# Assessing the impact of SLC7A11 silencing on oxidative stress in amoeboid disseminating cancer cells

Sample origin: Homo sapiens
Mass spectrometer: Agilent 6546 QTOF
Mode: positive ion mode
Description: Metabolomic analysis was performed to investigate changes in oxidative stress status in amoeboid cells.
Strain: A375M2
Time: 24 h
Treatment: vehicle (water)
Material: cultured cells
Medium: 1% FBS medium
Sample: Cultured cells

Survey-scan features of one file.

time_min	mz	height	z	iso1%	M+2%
5.55	396.885	6.6e3	-	-	-
5.57	152.037	2.7e4	-	-	-
5.57	449.003	8.9e3	1	26	-
5.57	291.011	6.2e3	-	-	-
5.60	290.018	1.0e4	-	-	-
5.62	169.096	2.6e4	-	-	-
5.62	180.929	1.6e4	-	-	-
5.64	281.123	1.0e4	1	23	-
5.64	380.867	6.5e3	-	-	-
5.67	239.966	1.2e4	-	-	-
5.67	284.215	8.2e3	-	-	-
5.67	118.927	5.9e3	-	-	-
5.69	271.212	2.4e4	1	21	-
5.69	341.110	1.0e4	1	25	-
5.69	296.916	7.4e3	-	-	-
5.75	117.931	1.0e4	-	-	-
5.75	340.269	7.6e3	-	-	-
5.77	363.092	1.6e4	-	-	-
5.77	214.154	5.6e3	-	-	-
5.79	198.037	1.3e4	-	-	-
5.79	428.924	9.5e3	-	-	-
5.82	111.007	9.3e3	-	-	-
5.84	406.944	2.6e4	-	-	-
5.85	215.015	3.7e4	1	9	-
5.87	444.891	7.9e3	-	-	-
5.87	195.112	7.2e3	-	-	-
5.87	582.906	6.0e3	1	25	-
5.89	139.002	5.9e3	-	-	-
5.90	236.997	8.4e3	-	-	-
5.90	588.826	7.2e3	-	-	-
5.92	376.905	6.0e3	-	-	-
5.95	102.054	2.7e4	-	-	-
5.95	127.086	1.0e4	-	-	-
5.95	201.096	9.5e3	-	-	-
5.95	173.091	9.1e3	-	-	-
5.95	399.019	8.0e3	-	-	-
5.97	414.996	2.7e4	-	-	-
5.97	104.052	2.0e4	-	-	-
5.97	110.975	1.5e4	-	-	-
5.97	100.039	7.2e3	-	-	-
5.97	156.093	6.9e3	-	-	-
5.99	133.031	2.8e4	-	-	-
5.99	245.050	2.1e4	-	-	-
5.99	150.058	1.8e4	-	-	-
5.99	330.928	1.4e4	-	-	-
5.99	401.008	1.1e4	1	16	-
5.99	590.960	9.7e3	-	-	-
6.00	126.062	2.1e4	-	-	-
6.00	127.050	6.5e3	-	-	-
6.00	368.875	6.5e3	-	-	-
6.00	239.042	6.4e3	-	-	-
6.02	452.944	6.1e3	-	-	-
6.04	239.033	1.1e4	-	-	-
6.05	224.071	1.5e4	1	20	-
6.05	436.977	1.0e4	1	22	-
6.17	348.069	6.1e3	-	-	-
6.22	922.006	7.3e3	-	-	-
6.22	396.885	6.2e3	-	-	-
6.22	199.940	5.6e3	-	-	-
6.24	302.891	1.4e4	-	-	-
6.24	510.826	6.6e3	-	-	-
6.25	274.040	6.5e3	-	-	-
6.29	290.018	6.7e3	-	-	-
6.30	214.927	1.5e4	-	-	-
6.30	251.079	8.7e3	-	-	-
6.30	289.027	7.9e3	-	-	-
6.34	273.062	1.1e4	-	-	-
6.34	274.053	8.9e3	1	23	-
6.35	502.926	6.5e3	-	-	-
6.37	418.057	5.9e3	-	-	-
6.44	273.163	1.4e4	-	-	-
6.44	519.922	7.9e3	-	-	-
6.45	343.959	2.6e4	1	10	-
6.45	121.991	7.4e3	-	-	-
6.45	327.982	7.1e3	-	-	-
6.45	198.024	7.1e3	-	-	-
6.45	198.962	6.1e3	-	-	-
6.47	365.941	1.1e4	-	-	-
6.47	214.001	7.4e3	-	-	-
6.49	152.031	2.0e4	-	-	-
6.49	140.001	8.6e3	-	-	-
6.49	552.857	6.7e3	-	-	-
6.49	174.013	6.2e3	-	-	-
6.50	167.996	1.0e4	-	-	-
6.50	255.133	9.4e3	1	30	-
6.50	381.906	8.4e3	-	-	-
6.52	210.131	6.8e3	-	-	-
6.54	604.791	7.7e3	-	-	-
6.54	252.864	6.7e3	-	-	-
6.55	150.054	9.4e3	-	-	-
6.65	626.770	5.7e3	-	-	-
6.67	196.916	1.0e4	-	-	-
6.67	215.102	6.8e3	-	-	-
6.69	237.084	7.1e3	-	-	-
6.69	590.960	6.9e3	-	-	-
6.70	110.008	1.1e4	-	-	-
6.70	200.937	7.0e3	-	-	-
6.70	282.892	5.7e3	-	-	-
6.72	401.007	7.1e3	-	-	-
6.74	566.844	1.4e4	-	-	-
6.74	223.078	7.9e3	-	-	-
6.75	127.062	7.4e3	-	-	-
6.75	126.127	7.2e3	-	-	-
6.77	228.923	8.8e3	-	-	-
6.77	352.934	8.1e3	-	-	-
6.80	198.940	2.6e4	-	-	-
6.80	298.869	1.1e4	-	-	-
6.80	396.885	7.1e3	-	-	-
6.82	304.886	7.0e3	-	-	-
6.84	376.904	6.2e3	-	-	-
6.87	116.941	2.4e4	-	-	-
6.90	127.072	6.8e3	-	-	-
6.92	214.927	1.5e4	-	-	-
6.95	418.877	9.6e3	-	-	-
6.97	363.091	1.2e4	1	17	-
6.99	246.934	3.5e4	-	-	-
7.00	198.962	6.1e3	-	-	-
7.05	215.015	1.2e4	-	-	-
7.05	406.944	1.0e4	-	-	-
7.05	341.110	7.7e3	-	-	-
7.05	743.890	7.5e3	1	30	-
7.07	721.910	8.2e3	-	-	-
7.09	508.001	1.9e4	1	21	-
7.09	545.948	1.8e4	-	-	-
7.09	567.930	1.2e4	1	20	-
7.09	922.007	6.4e3	-	-	-
7.09	216.897	6.0e3	-	-	-
7.09	551.963	5.7e3	-	-	-
7.10	529.982	1.5e4	-	-	-
7.10	275.061	6.7e3	-	-	-
7.12	549.970	7.8e3	-	-	-
7.12	580.013	6.2e3	-	-	-
7.14	424.100	3.3e4	1	18	-
7.14	314.206	2.4e4	-	-	-
7.14	542.067	2.0e4	-	-	-
7.14	428.035	1.9e4	-	-	-
7.14	686.095	1.6e4	-	-	-
7.14	286.055	1.6e4	-	-	-
7.14	112.039	1.5e4	-	-	-
7.14	629.280	1.2e4	-	-	-
7.14	143.118	1.1e4	-	-	-
7.14	112.050	9.9e3	-	-	-
7.14	564.048	9.4e3	-	-	-
7.14	405.208	9.0e3	-	-	-
7.14	862.058	8.7e3	-	-	-
7.14	153.102	8.4e3	-	-	-
7.14	329.180	8.2e3	-	-	-
7.14	524.056	8.0e3	-	-	-
7.14	330.201	7.9e3	-	-	-
7.14	176.034	7.7e3	-	-	-
7.14	334.105	7.4e3	-	-	-
7.14	228.084	7.0e3	-	-	-
7.14	222.038	6.8e3	-	-	-
7.14	150.054	6.0e3	-	-	-
7.14	465.982	5.9e3	-	-	-
7.14	330.058	5.7e3	-	-	-
7.15	259.074	3.7e4	1	13	-
7.15	304.065	3.4e4	-	-	-
7.15	102.091	3.3e4	-	-	-
7.15	167.081	3.3e4	-	-	-
7.15	343.233	3.2e4	1	23	-
7.15	116.089	3.1e4	-	-	-
7.15	130.097	3.0e4	-	-	-
7.15	129.102	2.9e4	1	15	-
7.15	194.044	2.9e4	-	-	-
7.15	134.099	2.9e4	-	-	-
7.15	535.986	2.9e4	-	-	-
7.15	115.122	2.8e4	-	-	-
7.15	148.060	2.5e4	-	-	-
7.15	276.070	2.5e4	-	-	-
7.15	258.060	2.1e4	-	-	-
7.15	428.285	2.1e4	-	-	-
7.15	106.065	2.1e4	-	-	-
7.15	200.139	2.0e4	-	-	-
7.15	203.102	1.9e4	-	-	-
7.15	171.148	1.9e4	-	-	-
7.15	113.070	1.8e4	-	-	-
7.15	117.057	1.7e4	-	-	-
7.15	108.080	1.5e4	-	-	-
7.15	240.049	1.4e4	-	-	-
7.15	371.227	1.3e4	-	-	-
7.15	552.165	1.2e4	-	-	-
7.15	213.122	1.2e4	-	-	-
7.15	590.111	1.2e4	-	-	-
7.15	360.024	1.2e4	-	-	-
7.15	259.128	1.2e4	-	-	-
7.15	116.070	1.2e4	-	-	-
7.15	132.065	1.1e4	-	-	-
7.15	338.145	1.1e4	-	-	-
7.15	100.075	1.0e4	-	-	-
7.15	168.065	1.0e4	-	-	-
7.15	186.104	1.0e4	-	-	-
7.15	115.086	9.9e3	-	-	-
7.15	186.075	9.9e3	-	-	-
7.15	648.147	9.9e3	-	-	-
7.15	229.154	9.8e3	-	-	-
7.15	187.107	9.6e3	-	-	-
7.15	137.071	9.6e3	-	-	-
7.15	227.138	9.5e3	-	-	-
7.15	116.034	9.1e3	-	-	-
7.15	357.186	9.1e3	-	-	-
7.15	304.185	9.0e3	-	-	-
7.15	114.054	8.8e3	-	-	-
7.15	258.144	8.8e3	-	-	-
7.15	109.050	8.2e3	-	-	-
7.15	175.118	8.2e3	-	-	-
7.15	209.127	7.8e3	-	-	-
7.15	267.144	7.6e3	-	-	-
7.15	158.092	7.6e3	-	-	-
7.15	711.949	7.4e3	-	-	-
7.15	431.018	7.4e3	-	-	-
7.15	520.010	7.4e3	-	-	-
7.15	122.059	7.3e3	-	-	-
7.15	521.998	7.2e3	-	-	-
7.15	142.086	6.9e3	-	-	-
7.15	141.138	6.7e3	-	-	-
7.15	197.090	6.5e3	-	-	-
7.15	201.123	6.3e3	-	-	-
7.15	125.071	6.1e3	-	-	-
7.15	140.001	6.0e3	-	-	-
7.15	166.071	5.9e3	-	-	-
7.15	388.170	5.9e3	-	-	-
7.15	291.119	5.7e3	-	-	-
7.15	242.099	5.6e3	-	-	-
7.15	142.049	5.5e3	-	-	-
7.17	199.070	3.0e4	-	-	-
7.17	134.026	2.9e4	1	18	15
7.17	195.075	2.8e4	-	-	-
7.17	280.089	2.7e4	-	-	-
7.17	445.007	2.0e4	-	-	-
7.17	313.149	1.8e4	-	-	-
7.17	416.176	1.4e4	-	-	-
7.17	212.102	1.3e4	-	-	-
7.17	494.296	1.3e4	-	-	-
7.17	152.056	1.2e4	-	-	-
7.17	609.322	1.1e4	-	-	-
7.17	179.081	1.0e4	-	-	-
7.17	328.269	9.1e3	-	-	-
7.17	366.039	8.7e3	-	-	-
7.17	395.991	7.9e3	-	-	-
7.17	141.102	7.0e3	-	-	-
7.17	110.096	6.4e3	-	-	-
7.17	271.125	5.9e3	-	-	-
7.17	239.100	5.8e3	-	-	-
7.19	112.112	2.8e4	-	-	-
7.19	370.103	2.7e4	1	18	-
7.19	137.045	2.5e4	-	-	-
7.19	297.227	2.5e4	-	-	-
7.19	311.243	1.8e4	-	-	-
7.19	127.086	1.8e4	-	-	-
7.19	266.185	1.8e4	-	-	-
7.19	323.243	1.3e4	-	-	-
7.19	314.182	1.2e4	-	-	-
7.19	237.084	1.1e4	-	-	-
7.19	153.065	1.1e4	-	-	-
7.19	198.086	1.0e4	-	-	-
7.19	214.927	7.4e3	-	-	-
7.19	389.137	5.7e3	-	-	-
7.20	355.233	3.6e4	1	20	-
7.20	155.117	1.5e4	-	-	-
7.20	199.107	9.2e3	-	-	-
7.20	129.065	6.8e3	-	-	-
7.20	257.111	6.7e3	-	-	-
7.22	102.054	2.7e4	-	-	-
7.22	129.138	2.5e4	-	-	-
7.22	233.112	1.7e4	-	-	-
7.22	108.044	1.7e4	-	-	-
7.22	146.044	1.7e4	-	-	-
7.22	173.091	1.4e4	-	-	-
7.22	461.186	1.0e4	-	-	-
7.22	101.070	8.7e3	-	-	-
7.22	110.975	8.4e3	-	-	-
7.22	152.031	8.1e3	-	-	-
7.22	523.980	8.1e3	-	-	-
7.22	332.943	8.0e3	-	-	-
7.22	124.036	7.4e3	-	-	-
7.22	483.168	7.0e3	-	-	-
7.24	852.301	3.3e4	1	43	-
7.24	182.044	3.2e4	1	10	-
7.24	210.104	2.8e4	-	-	-
7.24	472.045	2.5e4	1	17	-
7.24	661.996	2.2e4	1	20	-
7.24	276.094	2.1e4	1	23	-
7.24	470.057	2.0e4	1	30	-
7.24	136.039	1.5e4	-	-	-
7.24	139.086	1.4e4	-	-	-
7.24	428.096	1.2e4	-	-	-
7.24	249.054	1.2e4	-	-	-
7.24	743.161	1.1e4	-	-	-
7.24	933.111	1.0e4	-	-	-
7.24	266.080	1.0e4	-	-	-
7.24	543.239	9.9e3	-	-	-
7.24	379.233	9.7e3	-	-	-
7.24	470.068	9.3e3	-	-	-
7.24	244.128	9.3e3	-	-	-
7.24	919.121	8.4e3	-	-	-
7.24	113.023	7.0e3	-	-	-
7.24	485.343	6.7e3	-	-	-
7.24	765.140	6.2e3	-	-	-
7.24	283.095	6.1e3	-	-	-
7.25	310.074	3.6e4	1	16	13
7.25	587.201	3.6e4	1	35	11
7.25	492.048	2.5e4	1	18	-
7.25	256.110	2.5e4	-	-	-
7.25	763.164	1.8e4	1	33	-
7.25	779.128	1.8e4	1	37	-
7.25	603.167	1.7e4	1	34	-
7.25	741.173	1.1e4	-	-	-
7.25	955.092	1.1e4	1	38	-
7.25	795.096	9.4e3	-	-	-
7.25	874.280	8.4e3	-	-	-
7.25	108.055	8.2e3	-	-	-
7.25	194.117	8.1e3	-	-	-
7.25	1072.226	7.7e3	1	44	-
7.25	1066.213	7.0e3	-	-	-
7.25	111.055	6.7e3	-	-	-
7.25	880.298	6.5e3	1	48	-
7.25	961.107	6.4e3	-	-	-
7.25	939.129	6.2e3	-	-	-
7.25	896.263	5.7e3	-	-	-
7.27	162.065	2.7e4	1	14	-
7.27	249.083	1.4e4	-	-	-
7.27	237.133	1.4e4	-	-	-
7.27	785.146	1.3e4	1	23	-
7.27	441.163	1.2e4	-	-	-
7.27	164.081	1.1e4	-	-	-
7.27	236.132	1.1e4	-	-	-
7.27	668.012	9.1e3	-	-	-
7.27	609.184	8.8e3	-	-	-
7.27	801.108	7.5e3	-	-	-
7.27	494.026	7.2e3	-	-	-
7.27	646.026	6.6e3	-	-	-
7.27	977.074	6.5e3	-	-	-
7.27	139.050	6.0e3	-	-	-
7.27	807.127	5.9e3	-	-	-
7.27	311.082	5.6e3	-	-	-
7.27	329.144	5.5e3	-	-	-
7.29	508.013	2.7e4	1	18	-
7.29	683.977	1.2e4	-	-	-
7.29	263.122	1.1e4	-	-	-
7.29	211.143	9.9e3	-	-	-
7.29	514.031	8.7e3	-	-	-
7.29	705.955	8.7e3	-	-	-
7.29	156.980	8.6e3	-	-	-
7.29	529.995	8.2e3	-	-	-
7.29	435.206	8.0e3	-	-	-
7.29	217.118	7.7e3	-	-	-
7.29	134.070	7.1e3	-	-	-
7.29	689.993	6.0e3	-	-	-
7.29	457.188	5.7e3	-	-	-
7.30	284.123	1.0e4	-	-	-
7.30	115.075	6.0e3	-	-	-
7.30	705.964	5.6e3	-	-	-
7.32	355.142	3.1e4	1	22	-
7.32	371.227	1.9e4	1	23	-
7.32	323.131	1.7e4	-	-	-
7.32	366.078	1.4e4	-	-	-
7.32	311.152	1.4e4	1	21	84
7.32	451.148	1.1e4	-	-	-
7.32	287.122	9.4e3	-	-	-
7.32	214.070	8.8e3	-	-	-
7.32	238.118	7.6e3	-	-	-
7.32	377.124	6.4e3	-	-	-
7.34	175.107	2.4e4	-	-	-
7.34	313.222	2.3e4	-	-	-
7.34	126.936	6.5e3	-	-	-
7.35	257.056	2.9e4	1	11	-
7.35	328.196	2.3e4	1	18	-
7.35	398.873	1.1e4	-	-	-
7.35	246.205	9.7e3	-	-	-
7.35	247.128	7.0e3	-	-	-
7.37	401.213	1.3e4	1	23	-
7.37	190.106	7.4e3	-	-	-
7.37	396.884	6.8e3	-	-	-
7.37	156.084	5.8e3	-	-	-
7.39	412.862	3.3e4	-	-	-
7.39	176.065	2.5e4	-	-	-
7.39	242.916	2.1e4	-	-	-
7.39	202.924	1.7e4	-	-	-
7.39	346.024	1.1e4	-	-	-
7.39	200.075	1.0e4	-	-	-
7.39	610.806	9.9e3	-	-	-
7.39	383.960	9.5e3	-	-	-
7.39	389.975	9.3e3	-	-	-
7.39	420.856	9.2e3	-	-	-
7.39	170.048	8.7e3	-	-	-
7.39	543.955	8.6e3	-	-	-
7.39	354.005	7.3e3	-	-	-
7.39	565.937	6.6e3	-	-	-
7.39	450.811	6.0e3	-	-	-
7.40	154.083	3.3e4	-	-	-
7.40	301.142	2.8e4	-	-	-
7.40	338.094	2.5e4	1	17	-
7.40	367.993	2.5e4	1	12	-
7.40	216.053	2.1e4	1	15	-
7.40	330.034	1.6e4	1	18	-
7.40	434.844	1.5e4	-	-	-
7.40	499.087	1.5e4	-	-	-
7.40	332.023	1.2e4	-	-	-
7.40	418.878	1.2e4	-	-	-
